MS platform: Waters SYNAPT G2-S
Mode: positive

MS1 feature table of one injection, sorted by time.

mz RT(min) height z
808.748 7.13 2.0e3 -
696.349 7.13 1.9e3 -
739.399 7.13 1.9e3 -
773.061 7.13 1.9e3 -
767.804 7.13 1.6e3 -
997.503 7.13 1.5e3 -
739.148 7.17 5.2e3 -
738.897 7.17 4.8e3 -
739.025 7.17 4.0e3 -
844.454 7.17 3.8e3 -
844.310 7.17 3.3e3 -
738.774 7.17 3.2e3 2
808.916 7.17 2.7e3 3
692.766 7.17 2.2e3 -
657.021 7.20 2.3e3 -
656.912 7.20 2.2e3 -
182.190 7.26 1.2e4 -
663.376 7.29 5.0e3 -
663.576 7.29 4.7e3 -
829.218 7.29 3.1e3 -
663.176 7.32 2.1e3 -
794.754 7.53 7.3e3 -
953.567 7.53 7.2e3 -
1021.467 7.53 6.8e3 -
793.584 7.53 5.9e3 -
751.975 7.53 4.6e3 -
752.135 7.53 4.6e3 -
752.819 7.53 4.6e3 -
792.639 7.53 3.5e3 -
893.971 7.57 1.3e4 -
841.444 7.57 1.3e4 -
794.808 7.57 1.1e4 -
841.325 7.57 1.0e4 -
794.697 7.57 9.8e3 -
893.907 7.57 9.7e3 -
752.924 7.57 9.0e3 -
953.433 7.57 8.8e3 -
1021.608 7.57 8.1e3 -
894.158 7.57 8.1e3 -
794.529 7.57 7.8e3 3
793.866 7.57 7.5e3 -
794.585 7.57 7.0e3 3
1021.535 7.57 6.9e3 -
953.369 7.57 6.3e3 3
793.642 7.57 6.2e3 -
752.028 7.57 6.0e3 -
840.262 7.57 6.0e3 -
752.871 7.57 5.9e3 -
840.325 7.57 5.5e3 -
841.739 7.57 5.4e3 -
840.142 7.57 5.2e3 -
1100.039 7.57 5.1e3 -
840.616 7.57 4.2e3 -
892.971 7.57 4.2e3 -
1021.682 7.57 4.1e3 -
841.385 7.61 1.1e4 -
841.503 7.61 1.1e4 -
893.847 7.61 1.1e4 -
894.033 7.61 8.7e3 -
841.561 7.61 8.0e3 -
1021.392 7.61 7.9e3 -
793.697 7.61 7.7e3 -
841.206 7.61 7.3e3 -
1021.747 7.61 5.5e3 -
840.442 7.61 5.0e3 -
953.170 7.61 4.5e3 3
894.285 7.61 4.5e3 -
794.974 7.61 4.4e3 -
841.264 7.65 7.7e3 -
953.302 7.65 6.1e3 3
797.756 7.71 4.5e3 -
840.206 7.71 4.3e3 -
841.330 8.18 3.7e3 -
893.971 8.77 5.4e3 -
1021.673 8.99 3.0e3 -
953.373 9.03 3.5e3 -
841.385 9.07 4.5e3 -
893.900 9.15 5.1e3 -
953.632 9.25 3.8e3 -
893.783 9.41 4.2e3 -
953.699 9.41 4.0e3 -
841.556 9.51 4.3e3 -
894.164 9.54 3.5e3 -
900.178 9.62 4.4e3 -
894.034 9.79 4.3e3 -
893.843 9.79 3.1e3 -
841.267 9.83 3.5e3 -
841.501 9.87 3.5e3 -
889.581 10.68 2.0e3 -
332.330 10.75 3.7e4 1
337.103 10.98 4.0e3 -
149.059 10.98 2.2e3 -
326.377 10.98 2.0e3 -
823.309 11.10 5.6e3 -
839.283 11.10 3.7e3 -
818.356 11.14 1.7e3 -
360.361 11.21 1.1e4 1
831.551 11.27 1.7e3 -
327.077 11.46 4.7e3 -
717.488 11.49 3.6e3 -
875.577 11.62 2.3e3 -
98.984 11.62 1.8e3 -
243.883 11.62 1.7e3 -
235.168 11.65 2.4e3 -
712.531 11.68 2.5e3 -
936.560 11.77 1.9e3 -
892.536 11.81 3.7e3 1
733.462 11.81 2.2e3 1
355.222 11.81 1.9e3 -
848.511 11.84 4.4e3 1
365.134 11.84 3.4e3 -
325.211 11.84 2.2e3 -
163.075 11.84 2.0e3 -
760.457 11.84 1.8e3 -
804.485 11.88 2.6e3 1
399.249 11.91 1.6e4 1
395.204 11.91 6.6e3 1
299.160 11.91 5.1e3 -
279.092 11.91 2.0e3 -
512.282 11.91 1.9e3 -
484.251 11.91 1.9e3 -
489.208 11.91 1.6e3 -
505.180 11.91 1.6e3 -
335.124 11.97 7.5e3 -
488.356 11.97 4.0e3 1
351.098 11.97 3.4e3 -
532.382 11.97 2.5e3 -
421.231 11.97 2.2e3 -
149.023 12.00 6.3e3 -
444.330 12.00 3.4e3 -
427.303 12.00 2.7e3 -
383.278 12.00 2.7e3 -
271.153 12.00 2.6e3 -
405.259 12.00 1.6e3 -
428.335 12.00 1.5e3 -
833.561 12.07 2.3e3 -
301.140 12.10 1.9e3 -
718.496 12.10 1.5e3 -
859.535 12.23 2.3e3 -
702.496 12.26 2.7e3 -
791.562 12.26 2.0e3 -
575.099 12.30 7.9e3 1
658.475 12.30 2.9e3 -
799.572 12.30 2.0e3 -
633.430 12.30 1.7e3 -
592.125 12.33 3.4e3 1
614.446 12.33 2.4e3 -
810.559 12.33 1.6e3 -
620.157 12.33 1.5e3 -
570.418 12.37 2.9e3 1
526.391 12.37 1.8e3 -
766.532 12.37 1.7e3 -
628.474 12.42 3.2e3 -
227.200 12.42 2.6e3 -
352.338 12.42 1.7e3 -
834.589 12.42 1.7e3 -
817.571 12.46 2.5e3 -
722.503 12.46 1.6e3 -
590.422 12.46 1.5e3 -
228.232 12.49 1.9e3 -
609.469 12.49 1.6e3 -
783.571 12.49 1.6e3 -
829.563 12.53 1.7e3 -
546.396 12.53 1.6e3 -
766.544 12.53 1.5e3 -
439.339 12.53 1.5e3 -
425.251 12.53 1.5e3 -
550.626 12.56 1.1e4 1
629.475 12.56 3.0e3 -
890.580 12.56 2.0e3 -
640.475 12.56 1.6e3 -
697.501 12.56 1.6e3 -
703.472 12.62 3.0e3 -
663.480 12.62 2.8e3 -
868.644 12.62 2.7e3 1
812.582 12.62 1.8e3 -
680.505 12.62 1.5e3 -
873.600 12.66 6.1e3 1
847.591 12.66 3.1e3 -
755.503 12.66 2.2e3 -
767.541 12.66 1.7e3 -
654.482 12.66 1.6e3 -
606.474 12.69 3.1e3 -
775.530 12.69 2.3e3 -
915.588 12.69 2.2e3 -
831.597 12.69 2.1e3 -
834.570 12.69 1.8e3 -
643.522 12.69 1.6e3 -
889.576 12.73 4.4e3 -
805.517 12.73 2.8e3 1
821.553 12.73 2.5e3 1
832.559 12.73 2.5e3 -
665.471 12.73 2.0e3 -
798.559 12.73 1.8e3 -
943.645 12.73 1.6e3 -
721.519 12.73 1.5e3 -
857.539 12.73 1.5e3 -
664.515 12.76 8.7e3 1
846.569 12.76 2.6e3 -
665.463 12.76 2.3e3 -
